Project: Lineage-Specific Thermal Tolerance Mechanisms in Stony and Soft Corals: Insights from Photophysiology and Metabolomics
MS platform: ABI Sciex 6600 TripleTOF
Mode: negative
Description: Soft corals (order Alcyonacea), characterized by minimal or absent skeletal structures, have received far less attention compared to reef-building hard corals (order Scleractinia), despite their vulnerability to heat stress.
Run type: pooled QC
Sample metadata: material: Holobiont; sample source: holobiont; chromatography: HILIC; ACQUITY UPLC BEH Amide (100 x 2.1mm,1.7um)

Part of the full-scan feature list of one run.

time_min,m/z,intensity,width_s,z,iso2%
1.97,533.372,1.7e6,5,-,-
1.97,180.067,1.4e6,19,-,-
1.97,413.158,1.3e6,16,-,-
1.97,458.276,1.3e6,14,-,-
1.97,209.118,1.3e6,5,-,-
1.97,214.954,1.2e6,13,-,-
1.97,81.035,1.1e6,9,-,-
1.97,1090.367,1.1e6,4,-,-
1.97,225.030,1.1e6,5,-,-
1.97,193.062,9.3e5,11,-,-
1.97,232.073,8.8e5,11,-,-
1.98,73.029,1.5e7,11,-,-
1.98,351.218,1.2e7,7,1,-
1.98,891.293,6.4e6,5,1,32
1.98,830.563,6.2e6,7,1,-
1.98,355.115,5.3e6,7,-,-
1.98,367.213,2.8e6,14,-,-
1.98,540.283,2.5e6,12,-,-
1.98,207.051,2.5e6,11,-,-
1.98,211.098,2.0e6,9,-,-
1.98,596.394,1.7e6,7,-,-
1.98,497.149,1.6e6,7,-,-
1.98,740.568,1.6e6,5,-,-
1.98,781.279,1.5e6,26,-,-
1.98,754.584,1.5e6,5,-,-
1.98,371.110,1.3e6,44,-,-
1.98,633.216,1.2e6,4,-,-
1.98,438.334,1.1e6,47,-,-
1.99,664.428,7.6e6,7,1,-
1.99,349.202,5.9e6,10,-,-
1.99,325.202,3.0e6,11,-,-
1.99,620.231,2.1e6,7,-,-
1.99,235.057,1.7e6,10,-,-
1.99,766.538,1.3e6,14,-,-
1.99,272.078,1.3e6,17,-,-
2.00,256.086,1.1e7,9,-,-
2.00,135.031,6.9e6,81,-,-
2.00,333.207,5.5e6,15,-,-
2.00,464.386,5.3e6,7,1,-
2.00,437.375,5.2e6,8,1,-
2.00,323.099,3.6e6,11,-,-
2.00,636.397,1.3e6,5,-,-
2.00,148.052,1.1e6,7,-,-
2.00,677.370,9.7e5,5,-,-
2.00,507.348,9.0e5,5,-,-
2.01,306.120,1.5e7,10,1,-
2.01,131.035,1.3e7,12,-,-
2.01,431.167,1.1e7,11,1,-
2.01,239.071,1.1e7,9,-,-
2.01,83.014,7.1e6,13,-,-
2.01,95.014,5.2e6,13,-,-
2.01,275.077,4.7e6,10,-,-
2.01,231.087,4.4e6,10,-,-
2.01,267.983,3.9e6,13,-,-
2.01,392.147,3.5e6,14,-,-
2.01,259.061,3.4e6,9,-,-
2.01,115.040,3.3e6,13,-,-
2.01,177.041,2.3e6,23,-,-
2.01,288.109,2.1e6,10,-,-
2.01,153.067,1.5e6,15,-,-
2.01,200.068,1.4e6,17,-,-
2.01,270.216,1.4e6,13,-,-
2.01,215.056,1.3e6,10,-,-
2.01,287.078,1.2e6,5,-,-
2.02,582.378,8.5e6,6,1,33
2.02,85.029,5.8e6,17,-,-
2.02,609.397,5.5e6,6,-,-
2.02,273.073,3.7e6,12,-,-
2.02,619.373,3.6e6,14,1,-
2.02,423.360,2.5e6,10,-,-
2.02,450.370,2.5e6,7,-,-
2.02,570.402,2.4e6,3,-,-
2.02,321.171,2.0e6,9,-,-
2.02,263.114,1.9e6,11,-,-
2.02,84.009,1.9e6,15,-,-
2.02,816.547,1.8e6,5,-,-
2.02,393.192,1.7e6,15,-,-
2.02,245.067,1.4e6,10,-,-
2.04,478.331,7.3e6,8,1,-
2.04,315.197,5.2e6,8,-,-
2.04,135.045,3.4e6,15,-,-
2.04,589.408,2.5e6,5,-,-
2.04,233.118,2.4e6,4,-,-
2.04,169.087,2.1e6,8,-,-
2.04,271.207,1.9e6,7,-,-
2.04,642.389,1.7e6,5,-,-
2.04,688.258,1.7e6,13,-,-
2.04,213.113,1.6e6,5,-,-
2.04,297.171,1.6e6,5,-,-
2.04,353.099,1.4e6,14,-,-
2.04,391.136,1.2e6,6,-,-
2.04,129.970,1.1e6,3,-,-
2.04,295.228,1.1e6,15,-,-
2.04,297.244,1.0e6,11,-,-
2.04,158.036,9.4e5,3,-,-
2.04,124.991,9.2e5,7,-,-
2.05,712.537,1.3e7,5,1,14
2.05,200.986,7.0e6,22,-,-
2.05,78.919,6.7e6,10,-,-
2.05,195.103,5.5e6,5,-,-
2.05,436.355,5.0e6,8,1,-
2.05,202.072,4.9e6,9,-,-
2.05,132.045,4.2e6,16,-,-
2.05,271.228,3.0e6,11,-,-
2.05,339.120,2.0e6,28,-,-
2.05,544.386,1.8e6,6,-,-
2.05,197.013,1.7e6,10,-,-
2.05,162.056,1.4e6,20,-,-
2.05,498.199,1.3e6,11,-,-
2.05,189.129,1.2e6,7,-,-
2.05,625.418,1.0e6,5,-,-
2.06,103.015,1.4e7,40,-,-
2.06,269.212,7.1e6,13,-,-
2.06,409.344,5.6e6,8,1,-
2.06,635.221,4.0e6,13,1,-
2.06,681.263,2.0e6,8,-,-
2.06,642.216,1.5e6,32,-,-
2.06,88.004,1.5e6,30,-,-
2.06,168.014,1.5e6,18,-,-
2.06,767.264,1.4e6,20,-,-
2.06,1072.563,1.1e6,4,-,-
2.07,274.003,1.4e7,22,1,-
2.07,487.331,6.1e6,5,-,-
2.07,358.162,4.2e6,11,-,-
2.07,275.202,3.6e6,19,-,-
2.07,100.999,3.5e6,16,-,-
2.07,491.326,3.5e6,6,-,-
2.07,460.320,2.7e6,5,-,-
2.07,188.398,2.4e6,21,-,-
2.07,421.273,2.2e6,11,-,-
2.07,244.009,1.9e6,14,-,-
2.07,342.167,1.7e6,13,-,-
2.07,161.036,1.6e6,46,-,-
2.07,538.212,1.5e6,16,-,-
2.07,381.229,1.3e6,5,-,-
2.07,341.063,1.3e6,7,-,-
2.07,80.002,1.1e6,24,-,-
2.07,136.999,1.1e6,5,-,-
2.07,698.521,1.1e6,3,-,-
2.07,293.213,9.9e5,5,-,-
2.08,248.582,4.1e6,7,-,-
2.08,486.250,3.1e6,5,-,-
2.08,240.088,2.2e6,21,-,-
2.08,743.499,1.3e6,3,-,-
2.08,243.197,1.3e6,18,-,-
2.08,649.237,1.0e6,28,-,-
2.08,247.073,1.0e6,18,-,-
2.08,355.191,1.0e6,12,-,-
2.08,234.016,9.8e5,23,-,-
2.08,216.981,9.7e5,4,-,-
2.08,165.031,8.8e5,7,-,-
2.08,400.145,8.1e5,6,-,-
2.09,518.370,9.4e6,5,1,-
2.09,121.030,2.3e6,19,-,-
2.09,211.997,2.0e6,4,-,-
2.09,492.310,1.8e6,15,-,-
2.09,491.179,1.4e6,23,-,-
2.09,94.005,1.3e6,44,-,-
2.09,464.315,1.3e6,8,-,-
2.09,124.999,1.2e6,40,-,-
2.10,230.997,4.6e6,22,-,-
2.10,214.018,3.8e6,16,-,-
2.10,196.061,3.6e6,13,-,-
2.10,243.017,3.4e6,17,-,-
2.10,432.109,1.8e6,18,-,-
2.10,165.056,1.5e6,16,-,-
2.10,290.078,1.0e6,5,-,-
2.10,477.311,9.7e5,3,-,-
2.10,277.218,8.7e5,15,-,-
2.11,157.062,1.5e7,6,-,-
2.11,405.040,6.7e6,19,1,-
2.11,129.019,6.3e6,19,-,-
2.11,245.041,3.5e6,5,-,-
2.11,154.015,2.6e6,6,-,-
2.11,341.030,2.4e6,5,-,-
2.11,485.178,1.9e6,13,-,-
2.11,363.180,1.7e6,17,-,-
2.11,86.001,1.2e6,22,-,-
2.11,478.295,1.1e6,4,-,-
2.11,202.036,1.0e6,4,-,-
2.11,214.988,1.0e6,8,-,-
2.11,953.527,9.7e5,7,-,-
2.11,206.024,9.0e5,9,-,-
2.11,150.032,8.4e5,7,-,-
2.12,241.072,3.4e6,7,2,-
2.12,127.051,2.8e6,6,-,-
2.12,247.008,2.4e6,17,-,-
2.12,183.041,2.4e6,7,-,-
2.12,308.038,2.2e6,6,-,-
2.12,153.031,1.3e6,15,-,-
2.12,373.115,1.3e6,17,-,-
2.12,112.004,1.2e6,11,-,-
2.12,136.015,1.1e6,42,-,-
2.12,1043.541,1.1e6,5,-,-
2.12,765.484,1.1e6,9,-,-
2.12,169.016,9.4e5,22,-,-
2.12,328.151,9.2e5,6,-,-
2.13,178.062,3.6e6,17,-,-
2.13,109.041,2.8e6,37,-,-
2.13,541.387,2.4e6,9,-,-
2.13,223.036,1.8e6,22,-,-
2.13,177.031,1.7e6,7,-,-
2.13,181.034,1.3e6,5,-,-
2.13,367.127,1.2e6,4,-,-
2.13,525.271,9.9e5,6,-,-
2.13,232.073,9.5e5,7,-,-
2.13,279.233,9.1e5,16,-,-
2.15,110.940,1.4e6,45,-,-
2.15,523.256,1.3e6,13,-,-
2.15,147.030,1.2e6,22,-,-
2.15,812.582,1.0e6,11,-,-
2.15,1017.525,7.4e5,3,-,-
2.16,380.110,4.3e6,28,1,-
2.16,377.120,1.6e6,7,-,-
2.16,128.035,1.2e6,29,-,-
2.16,515.362,9.0e5,3,-,-
2.16,956.545,7.8e5,7,-,-
2.17,814.605,2.7e6,5,1,-
2.17,151.051,2.5e6,24,-,-
2.17,694.530,2.4e6,5,1,-
2.17,280.083,2.3e6,11,-,-
2.17,157.087,1.6e6,13,-,-
2.17,796.594,1.3e6,5,-,-
2.17,177.067,1.2e6,39,-,-
2.17,133.041,1.1e6,38,-,-
2.17,139.051,9.4e5,33,-,-
2.17,148.052,8.2e5,13,-,-
2.17,227.076,8.2e5,7,-,-
2.18,408.040,8.7e6,21,1,-
2.18,997.557,4.0e6,5,1,25
2.18,120.020,2.0e6,101,-,-
2.19,653.503,4.4e6,5,1,-
2.19,399.104,1.4e6,8,-,-
2.19,260.024,1.3e6,17,-,-
2.19,320.053,1.1e6,7,-,-
2.19,85.008,1.0e6,6,-,-
2.19,137.995,7.4e5,6,-,-
2.19,121.052,7.0e5,7,-,-
2.20,1069.556,9.6e6,9,1,28
2.20,487.331,9.6e6,4,1,-
2.20,309.135,6.1e6,19,-,-
2.20,460.320,4.4e6,5,1,-
2.20,279.066,3.6e6,22,-,-
2.20,342.034,3.3e6,9,-,-
2.20,666.498,2.7e6,5,-,-
2.20,400.102,1.9e6,3,-,-
2.20,513.355,1.7e6,5,-,-
2.20,252.055,1.5e6,22,-,-
2.20,401.101,1.1e6,3,-,-
2.20,213.113,8.8e5,4,-,-
2.20,107.044,7.3e5,7,-,-
2.20,179.071,6.9e5,6,-,-
2.21,214.072,5.9e6,33,-,-
2.21,233.013,4.2e6,18,-,-
2.21,205.062,3.9e6,12,-,-
2.21,969.525,1.5e6,6,-,-
2.21,172.007,1.5e6,5,-,-
2.21,294.120,1.2e6,5,-,-
2.21,335.223,9.8e5,29,-,-
2.21,418.020,9.4e5,7,-,-
2.22,82.030,4.2e6,45,-,-
2.22,142.041,1.9e6,38,-,-
2.22,114.010,1.1e6,12,-,-
2.22,467.386,1.0e6,3,-,-
2.22,281.249,9.5e5,14,-,-
2.22,758.543,9.4e5,3,-,-
2.22,669.413,8.5e5,7,-,-
2.22,133.004,8.4e5,9,-,-
2.22,133.016,8.1e5,15,-,-
2.23,93.009,1.3e7,39,-,-
2.23,79.030,1.3e7,38,-,-
2.23,106.041,1.1e7,44,-,-
2.23,108.020,5.1e6,44,-,-
2.23,105.046,4.3e6,38,-,-
2.23,102.010,2.0e6,46,-,-
2.23,156.057,1.2e6,37,-,-
2.23,96.020,1.0e6,24,-,-
2.23,192.031,9.9e5,33,-,-
2.23,509.289,8.3e5,13,-,-
2.23,211.098,8.3e5,7,-,-
2.23,233.057,8.2e5,11,-,-
2.24,331.115,3.2e6,7,-,-
2.24,164.002,2.5e6,9,-,-
2.24,203.083,1.8e6,15,-,-
2.24,242.176,1.5e6,17,-,-
2.24,310.138,1.2e6,18,-,-
2.24,200.057,1.2e6,32,-,-
2.24,669.446,8.4e5,6,-,-
2.24,639.378,6.6e5,5,-,-
2.26,190.018,5.3e6,7,-,-
2.26,176.072,2.9e6,13,-,-
2.26,798.611,1.7e6,4,1,-
2.26,240.019,1.7e6,18,-,-
2.26,246.062,8.8e5,8,-,-
2.26,90.018,8.6e5,13,-,-
2.26,97.004,7.7e5,13,-,-
2.26,953.527,7.5e5,4,-,-
2.26,297.066,7.4e5,3,-,-
2.26,305.176,7.1e5,6,-,-
2.27,132.082,8.6e6,11,1,-
2.27,114.020,2.0e6,38,-,-
2.27,359.100,1.3e6,19,-,-
2.27,493.190,7.8e5,6,-,-
2.28,353.233,3.3e6,25,-,-
2.28,919.560,1.8e6,3,-,-
2.28,103.030,1.5e6,41,-,-
2.28,263.023,1.4e6,20,-,-
2.28,253.093,1.4e6,33,-,-
2.28,84.028,1.2e6,39,-,-
2.28,142.051,1.0e6,9,-,-
2.28,138.031,9.7e5,9,-,-
2.29,330.083,5.5e6,5,-,-
2.29,312.073,3.6e6,7,-,-
2.29,936.576,2.8e6,3,1,-
2.29,862.539,2.2e6,3,-,-
2.29,497.325,1.3e6,9,-,-
2.29,1043.540,1.2e6,6,-,-
2.29,240.052,1.2e6,9,-,-
2.29,225.077,1.1e6,7,-,-
2.29,381.113,8.1e5,4,-,-
2.30,183.103,9.1e6,15,-,-
2.30,527.371,2.3e6,5,1,-
2.30,537.489,1.1e6,6,-,-
2.30,222.041,1.0e6,7,-,-
2.30,224.093,9.5e5,15,-,-
2.30,348.084,9.2e5,3,-,-
2.30,172.958,7.8e5,7,-,-
2.31,930.610,6.1e6,3,1,-
2.31,913.594,3.8e6,3,1,-
2.31,165.092,2.4e6,17,-,-
2.31,268.083,1.8e6,7,-,-
2.31,784.513,1.4e6,10,-,-
2.31,555.229,1.2e6,4,-,-
2.31,521.458,7.6e5,4,-,-
2.32,224.068,3.4e6,20,-,-
2.32,508.412,1.4e6,5,-,-
2.32,637.288,1.1e6,5,-,-
2.32,152.047,9.5e5,13,-,-
2.32,344.147,8.4e5,7,-,-
2.32,341.089,8.1e5,12,-,-
2.33,284.125,5.5e6,8,-,-
2.33,227.997,2.0e6,46,-,-
2.33,238.012,1.3e6,21,-,-
2.33,92.034,1.2e6,40,-,-
2.33,156.031,1.0e6,26,-,-
2.33,1017.526,9.5e5,5,-,-
2.33,478.295,8.1e5,5,-,-
2.34,710.524,7.3e6,4,1,-
2.34,494.397,4.5e6,5,1,-
2.34,257.114,3.1e6,9,-,-
2.34,821.619,2.3e6,6,1,-
2.34,898.629,2.1e6,7,1,-
2.34,174.044,1.4e6,28,-,-
2.34,184.106,1.1e6,15,-,-
2.34,936.631,1.0e6,5,-,-
2.34,674.477,9.8e5,9,-,-
2.34,596.217,7.2e5,3,-,-
2.35,794.608,4.8e6,6,1,-
2.35,779.581,3.5e6,5,-,-
2.35,778.576,3.0e6,6,-,-
2.35,467.386,2.5e6,4,-,-
2.35,376.034,2.4e6,7,-,-
2.35,709.517,2.3e6,7,-,-
2.35,880.619,1.8e6,5,-,-
2.35,835.599,1.8e6,5,1,-
2.35,93.029,1.7e6,63,-,-
2.35,94.960,1.3e6,4,-,-
2.35,86.733,1.1e6,3,-,-
2.35,868.646,1.0e6,3,-,-
2.35,197.058,8.9e5,14,-,-
2.35,183.042,8.8e5,7,-,-
2.35,93.069,8.1e5,3,-,-
2.35,328.152,7.2e5,6,-,-
2.35,129.970,6.9e5,8,-,-
2.37,510.173,1.2e7,46,1,8
2.37,87.020,9.0e6,39,-,-
2.37,823.597,8.0e6,5,1,20
2.37,736.535,7.0e6,6,1,-
2.37,524.189,4.2e6,40,1,-
2.37,735.534,3.8e6,5,-,-
2.37,857.601,3.7e6,5,-,-
2.37,852.614,3.3e6,5,-,-
2.37,669.498,2.9e6,3,-,-
2.37,303.233,2.7e6,14,-,-
2.37,864.623,2.5e6,5,-,-
2.37,830.583,2.2e6,8,1,39
2.37,764.562,1.8e6,7,1,-
2.37,748.529,1.7e6,5,1,-
2.37,492.163,1.4e6,38,-,-
2.37,504.381,1.1e6,3,-,-
2.37,354.237,8.8e5,7,-,-
2.37,183.068,8.5e5,5,-,-
2.37,861.628,7.9e5,4,-,-
2.38,752.559,1.5e7,6,1,11
2.38,766.576,1.0e7,5,1,16
2.38,556.216,6.5e6,10,1,-
2.38,997.556,5.1e6,6,-,-
2.38,682.493,3.4e6,3,-,-
2.38,499.339,1.8e6,3,-,-
2.38,541.266,1.8e6,18,-,-
